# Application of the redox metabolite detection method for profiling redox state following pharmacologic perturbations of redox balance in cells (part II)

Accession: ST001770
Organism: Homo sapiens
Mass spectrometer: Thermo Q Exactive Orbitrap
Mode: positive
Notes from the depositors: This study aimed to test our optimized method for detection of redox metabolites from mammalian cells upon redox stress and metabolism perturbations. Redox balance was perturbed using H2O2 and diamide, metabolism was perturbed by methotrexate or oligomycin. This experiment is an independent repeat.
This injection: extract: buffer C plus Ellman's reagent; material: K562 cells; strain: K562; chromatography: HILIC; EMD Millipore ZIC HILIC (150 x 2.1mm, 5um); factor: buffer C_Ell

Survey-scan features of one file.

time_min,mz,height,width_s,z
14.13,313.175,9.6e4,13,-
14.13,90.091,9.4e4,15,-
14.17,697.452,1.0e6,15,1
14.17,719.434,9.4e5,15,1
14.17,157.108,5.9e5,22,-
14.17,621.442,3.2e5,15,-
14.17,114.102,2.4e5,24,-
14.17,159.095,2.3e5,22,-
14.17,359.238,2.1e5,17,-
14.17,893.544,2.1e5,15,-
14.17,235.097,1.8e5,37,-
14.17,112.087,1.4e5,24,-
14.17,114.055,1.3e5,19,-
14.17,119.085,1.3e5,15,-
14.17,330.008,1.2e5,298,-
14.21,545.325,1.0e6,22,1
14.21,70.065,8.5e5,15,-
14.21,175.132,4.7e5,11,-
14.21,567.306,3.8e5,26,-
14.21,643.300,2.9e5,26,-
14.21,871.562,2.5e5,15,-
14.21,175.101,2.3e5,9,-
14.21,710.362,2.1e5,28,-
14.21,741.415,2.1e5,22,-
14.21,387.176,2.1e5,28,-
14.21,213.065,1.7e5,33,-
14.21,178.126,1.5e5,22,-
14.21,147.162,1.4e5,313,-
14.21,175.079,1.3e5,9,-
14.21,115.086,1.2e5,15,-
14.21,73.063,1.1e5,17,-
14.21,131.129,1.1e5,24,-
14.21,231.076,1.0e5,24,-
14.21,74.060,5.7e4,11,-
14.24,175.145,3.6e5,6,-
14.24,388.201,1.4e5,30,-
14.24,583.270,1.4e5,6,-
14.24,373.187,1.3e5,24,-
14.24,358.184,1.1e5,30,-
14.24,177.113,5.7e4,9,-
14.28,371.199,2.0e5,9,-
14.28,665.282,2.0e5,15,-
14.28,621.567,1.9e5,13,-
14.28,198.097,1.2e5,30,-
14.28,169.133,8.0e4,55,-
14.31,393.193,5.5e5,30,-
14.31,238.114,3.1e5,39,-
14.31,709.933,3.1e5,41,-
14.31,175.133,2.7e5,7,-
14.31,213.074,1.4e5,39,-
14.31,409.158,1.2e5,11,-
14.31,171.138,1.2e5,286,-
14.31,610.182,1.2e5,30,-
14.31,659.745,1.1e5,9,-
14.31,183.078,9.5e4,276,-
14.31,589.287,7.0e4,11,-
14.31,421.334,6.8e4,206,-
14.35,254.092,2.1e5,43,-
14.35,491.171,1.6e5,15,-
14.35,179.106,1.5e5,282,-
14.35,194.117,1.4e5,278,-
14.35,237.080,1.2e5,22,-
14.35,393.181,1.1e5,33,-
14.35,215.222,1.1e5,171,-
14.35,239.148,8.7e4,217,-
14.35,175.141,8.1e4,11,-
14.35,513.153,7.6e4,9,-
14.35,428.036,7.5e4,9,-
14.35,313.074,6.2e4,9,-
14.35,213.094,5.1e4,20,-
14.39,219.082,7.3e5,26,-
14.39,714.641,2.6e5,22,-
14.39,415.175,1.4e5,22,-
14.39,146.980,1.0e5,230,-
14.39,205.085,9.7e4,276,-
14.39,313.175,9.1e4,261,-
14.39,132.077,7.4e4,15,-
14.42,317.059,2.7e5,24,-
14.42,295.077,1.9e5,24,-
14.42,828.254,1.3e5,26,-
14.42,621.693,1.3e5,13,-
14.42,234.185,1.2e5,276,-
14.42,82.014,9.6e4,263,-
14.42,241.064,9.3e4,20,-
14.42,259.074,8.9e4,22,-
14.42,252.996,8.7e4,271,-
14.42,266.966,8.7e4,114,-
14.42,400.243,7.0e4,42,-
14.42,447.346,6.3e4,11,-
14.42,235.056,6.1e4,13,-
14.42,123.117,5.3e4,182,-
14.46,339.041,1.0e5,22,-
14.46,90.091,8.0e4,42,-
14.46,317.046,7.8e4,15,-
14.46,100.112,7.5e4,50,-
14.46,355.005,6.2e4,17,-
14.46,437.017,5.8e4,11,-
14.46,132.102,5.6e4,127,-
14.46,484.975,5.5e4,44,-
14.50,148.060,7.4e4,162,-
14.50,333.024,7.2e4,22,-
14.50,391.283,6.6e4,149,-
14.50,175.135,5.6e4,9,-
14.53,710.219,1.7e5,26,-
14.53,621.192,1.3e5,42,-
14.53,188.176,1.0e5,76,-
14.53,325.046,7.3e4,15,-
14.53,251.185,5.9e4,258,-
14.53,200.184,4.9e4,22,-
14.57,340.267,1.9e5,260,-
14.57,252.162,1.9e5,22,-
14.57,119.085,1.4e5,247,-
14.57,163.075,7.2e4,258,-
14.57,214.099,6.7e4,109,-
14.57,372.065,5.6e4,35,-
14.57,172.133,5.6e4,184,-
14.57,146.170,5.6e4,9,-
14.57,177.113,5.4e4,20,-
14.57,538.162,5.0e4,68,-
14.61,714.557,1.5e5,24,-
14.61,226.180,1.2e5,258,-
14.61,208.169,1.1e5,241,-
14.61,339.344,1.1e5,131,-
14.61,138.102,6.6e4,225,-
14.61,310.008,6.0e4,66,-
14.61,153.050,5.5e4,24,-
14.61,659.592,5.2e4,11,-
14.64,328.010,9.4e4,269,-
14.64,125.090,7.2e4,120,-
14.64,180.086,5.7e4,228,-
14.64,278.202,5.5e4,252,-
14.64,219.195,5.5e4,44,-
14.64,143.106,5.1e4,20,-
14.68,322.992,1.0e5,81,-
14.68,390.958,7.1e4,68,-
14.71,175.112,1.8e5,18,-
14.75,521.063,8.0e4,20,-
14.75,284.888,6.4e4,61,-
14.75,265.179,5.6e4,166,-
14.75,223.063,5.0e4,258,-
14.79,710.362,1.2e5,26,-
14.79,220.133,6.9e4,169,-
14.79,147.076,5.4e4,112,-
14.82,177.957,6.3e4,125,-
14.82,172.169,6.1e4,138,-
14.82,212.105,5.4e4,15,-
14.86,154.044,2.4e5,519,-
14.86,383.398,1.1e5,98,-
14.86,198.905,7.6e4,217,-
14.86,120.102,6.8e4,186,-
14.86,714.473,5.9e4,15,-
14.90,172.116,1.3e5,269,-
14.90,151.096,9.2e4,269,-
14.90,779.607,7.0e4,11,-
14.90,238.180,6.0e4,250,-
14.93,828.255,7.1e4,11,-
14.97,142.948,4.2e5,243,-
14.97,362.984,5.5e4,83,-
15.01,201.972,6.9e4,201,-
15.01,714.891,5.2e4,9,-
15.01,146.171,4.9e4,13,-
15.04,262.906,9.8e4,125,-
15.04,168.147,4.9e4,44,-
15.08,218.984,9.1e4,199,-
15.08,714.474,8.3e4,13,-
15.08,175.112,6.1e4,13,-
15.08,238.897,5.4e4,199,-
15.08,146.160,4.9e4,15,-
15.15,828.420,6.1e4,20,-
15.19,714.725,8.7e4,9,-
15.23,176.923,5.5e4,171,-
15.23,250.187,5.4e4,217,-
15.26,239.931,5.6e4,169,-
15.30,164.930,3.0e5,247,-
15.30,123.040,2.3e5,278,1
15.30,212.105,4.9e4,11,-
15.34,240.142,1.2e5,256,-
15.34,709.646,4.9e4,11,-
15.37,217.950,9.3e4,197,-
15.44,621.568,9.4e4,35,-
15.44,139.123,7.3e4,265,-
15.44,285.199,4.9e4,64,-
15.48,203.006,1.2e5,175,-
15.48,153.050,5.0e4,145,-
15.52,220.925,6.6e4,109,-
15.52,828.088,5.6e4,13,-
15.55,177.039,6.9e4,258,-
15.55,456.937,6.9e4,20,-
15.55,139.050,6.2e4,256,-
15.55,714.558,6.1e4,9,-
15.55,431.003,5.0e4,18,-
15.59,434.955,5.0e4,18,-
15.63,430.000,2.6e5,22,-
15.63,155.106,7.5e4,267,-
15.63,154.086,6.2e4,247,-
15.74,120.055,6.2e4,267,-
15.77,244.190,7.5e4,265,-
15.77,428.274,6.9e4,186,-
15.77,367.004,6.0e4,24,-
15.85,212.105,4.9e4,22,-
